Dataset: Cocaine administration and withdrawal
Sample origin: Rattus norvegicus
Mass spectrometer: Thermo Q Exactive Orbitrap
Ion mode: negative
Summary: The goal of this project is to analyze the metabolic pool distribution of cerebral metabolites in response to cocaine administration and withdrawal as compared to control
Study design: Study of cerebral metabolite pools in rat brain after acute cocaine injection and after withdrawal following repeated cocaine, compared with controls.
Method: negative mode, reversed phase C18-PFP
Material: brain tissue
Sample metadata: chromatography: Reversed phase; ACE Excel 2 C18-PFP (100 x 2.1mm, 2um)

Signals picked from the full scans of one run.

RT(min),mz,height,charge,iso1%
0.65,770.2,1.7e4,-,-
0.65,696.8,1.6e4,-,-
0.65,734.2,1.6e4,-,-
0.65,531.0,1.6e4,-,-
0.65,734.9,1.6e4,-,-
0.65,713.7,1.6e4,-,-
0.65,537.0,1.6e4,-,-
0.65,683.9,1.5e4,-,-
0.66,442.1,4.8e4,-,-
0.66,208.0,4.6e4,-,-
0.66,285.0,4.1e4,-,-
0.66,306.3,3.8e4,-,-
0.66,836.9,3.0e4,1,48
0.66,159.0,2.9e4,-,-
0.66,772.1,2.9e4,-,-
0.66,862.8,2.7e4,-,-
0.66,650.8,2.6e4,-,-
0.66,521.0,2.6e4,-,-
0.66,310.1,2.5e4,-,-
0.66,941.6,2.5e4,-,-
0.66,834.9,2.4e4,-,-
0.66,764.9,2.4e4,1,58
0.66,974.0,2.3e4,-,-
0.66,543.9,2.3e4,-,-
0.66,207.0,2.3e4,-,-
0.66,955.9,2.3e4,-,-
0.66,437.9,2.3e4,-,-
0.66,407.1,2.3e4,-,-
0.66,414.1,2.2e4,-,-
0.66,840.5,2.2e4,-,-
0.66,825.8,2.2e4,-,-
0.66,275.1,2.2e4,-,-
0.66,655.8,2.1e4,-,-
0.66,906.4,2.1e4,-,-
0.66,990.4,2.1e4,-,-
0.66,438.9,2.1e4,-,-
0.66,530.0,2.0e4,-,-
0.66,371.1,1.9e4,-,-
0.66,859.8,1.9e4,-,-
0.66,767.8,1.9e4,-,-
0.66,440.0,1.8e4,-,-
0.66,625.2,1.8e4,-,-
0.66,766.8,1.8e4,-,-
0.66,703.8,1.8e4,-,-
0.66,738.9,1.8e4,-,-
0.66,564.7,1.8e4,-,-
0.66,779.9,1.7e4,-,-
0.66,542.8,1.7e4,-,-
0.66,860.7,1.7e4,-,-
0.66,783.8,1.7e4,-,-
0.66,747.0,1.6e4,-,-
0.66,890.6,1.6e4,-,-
0.66,661.7,1.5e4,-,-
0.66,758.4,1.3e4,-,-
0.67,443.1,5.2e4,-,-
0.67,331.4,5.1e4,-,-
0.67,130.1,4.2e4,-,-
0.67,149.0,4.2e4,-,-
0.67,251.0,3.9e4,-,-
0.67,410.0,3.5e4,-,-
0.67,909.7,3.1e4,1,75
0.67,420.9,2.9e4,-,-
0.67,431.8,2.8e4,-,-
0.67,710.0,2.7e4,-,-
0.67,270.1,2.7e4,-,-
0.67,381.9,2.6e4,-,-
0.67,611.9,2.6e4,-,-
0.67,915.3,2.5e4,-,-
0.67,312.1,2.1e4,-,-
0.67,619.0,1.9e4,-,-
0.67,811.2,1.9e4,-,-
0.67,338.0,1.8e4,-,-
0.67,962.0,1.8e4,-,-
0.67,231.2,1.7e4,-,-
0.67,522.9,1.7e4,-,-
0.67,599.8,1.7e4,-,-
0.67,194.1,1.4e4,-,-
0.67,533.8,1.0e4,-,-
0.67,222.0,4.9e4,-,-
0.67,123.1,4.5e4,-,-
0.67,105.1,4.3e4,-,-
0.67,321.0,4.2e4,-,-
0.67,403.0,4.1e4,-,-
0.67,381.2,3.4e4,-,-
0.67,340.0,3.4e4,-,-
0.67,151.1,3.2e4,-,-
0.67,232.1,3.1e4,-,-
0.67,225.1,3.1e4,-,-
0.67,654.0,2.9e4,-,-
0.67,621.9,2.7e4,-,-
0.67,743.1,2.4e4,-,-
0.67,846.0,2.4e4,-,-
0.67,250.1,2.3e4,-,-
0.67,116.0,2.3e4,-,-
0.67,832.8,2.2e4,-,-
0.67,528.0,2.2e4,-,-
0.67,464.9,2.1e4,-,-
0.67,598.9,2.1e4,-,-
0.67,661.1,2.1e4,-,-
0.67,602.9,2.0e4,-,-
0.67,566.0,1.8e4,-,-
0.67,996.8,1.8e4,-,-
0.67,856.6,1.8e4,-,-
0.67,913.2,1.8e4,-,-
0.67,406.0,1.8e4,-,-
0.67,274.1,1.8e4,-,-
0.67,223.0,1.8e4,-,-
0.67,539.1,1.7e4,-,-
0.67,175.1,1.6e4,-,-
0.67,202.9,1.5e4,-,-
0.67,947.7,1.5e4,-,-
0.67,234.9,1.5e4,-,-
0.67,615.8,1.4e4,-,-
0.67,748.6,1.3e4,-,-
0.67,787.9,1.3e4,-,-
0.67,95.1,1.0e4,-,-
0.68,314.3,3.9e4,-,-
0.68,410.9,3.0e4,-,-
0.68,157.1,2.7e4,-,-
0.68,933.6,2.5e4,-,-
0.68,409.0,2.2e4,-,-
0.68,121.1,2.1e4,-,-
0.68,264.0,2.0e4,-,-
0.68,103.0,2.0e4,-,-
0.68,370.1,2.0e4,-,-
0.68,460.0,1.9e4,-,-
0.68,560.8,1.8e4,-,-
0.68,609.1,1.8e4,-,-
0.68,277.0,1.3e4,-,-
0.69,363.0,4.5e4,-,-
0.69,369.0,4.3e4,-,-
0.69,417.1,4.3e4,-,-
0.69,395.0,4.3e4,-,-
0.69,155.1,3.0e4,-,-
0.69,578.7,3.0e4,-,-
0.69,736.9,2.6e4,-,-
0.69,771.0,2.3e4,-,-
0.69,580.9,2.0e4,-,-
0.69,818.6,1.9e4,-,-
0.69,974.6,1.8e4,-,-
0.69,398.4,1.8e4,-,-
0.69,845.1,1.8e4,-,-
0.69,554.1,1.5e4,-,-
0.69,434.7,1.5e4,-,-
0.69,950.0,1.3e4,-,-
0.69,685.9,1.3e4,-,-
0.69,257.0,1.2e4,-,-
0.69,408.2,1.1e4,-,-
0.69,562.9,4.6e4,1,24
0.69,920.6,4.3e4,-,-
0.69,524.1,4.0e4,-,-
0.69,752.9,3.6e4,-,-
0.69,768.9,3.2e4,-,-
0.69,302.1,2.8e4,-,-
0.69,568.8,2.5e4,-,-
0.69,936.3,2.3e4,-,-
0.69,432.7,2.0e4,-,-
0.69,553.0,1.8e4,-,-
0.69,714.2,1.8e4,-,-
0.70,546.9,4.1e4,-,-
0.70,584.7,1.0e4,-,-
0.71,670.0,3.8e4,-,-
0.71,698.6,3.5e4,-,-
0.71,675.9,3.1e4,-,-
0.71,720.9,2.1e4,-,-
0.71,876.0,2.1e4,-,-
0.71,866.5,2.1e4,1,87
0.71,669.4,2.0e4,-,-
0.71,697.1,9.5e3,-,-
0.71,139.9,8.8e3,-,-
0.71,877.8,8.2e3,-,-
0.71,243.1,7.6e3,-,-
0.71,176.0,6.6e3,-,-
0.71,534.9,6.2e3,-,-
0.71,888.7,3.6e4,-,-
0.71,322.0,2.3e4,-,-
0.71,704.9,1.5e4,1,33
0.71,701.8,1.1e4,-,-
0.72,280.9,1.7e4,-,-
0.72,490.9,1.6e4,-,-
0.72,523.2,1.1e4,-,-
0.72,529.3,7.1e3,-,-
0.73,683.0,5.0e4,-,-
0.73,221.1,2.8e4,-,-
0.73,438.1,7.4e3,-,-
0.73,838.7,6.4e3,-,-
0.73,561.8,3.6e4,-,-
0.73,362.1,1.7e4,-,-
0.73,439.1,9.4e3,-,-
0.73,659.2,7.1e3,-,-
0.73,723.7,6.6e3,1,31
0.73,538.2,6.3e3,-,-
0.74,220.0,3.0e4,-,-
0.74,365.1,2.3e4,1,33
0.74,100.1,2.1e4,-,-
0.74,394.1,2.0e4,-,-
0.74,142.1,1.3e4,-,-
0.75,441.0,2.3e4,-,-
0.75,140.2,7.2e3,-,-
0.76,233.1,1.3e4,-,-
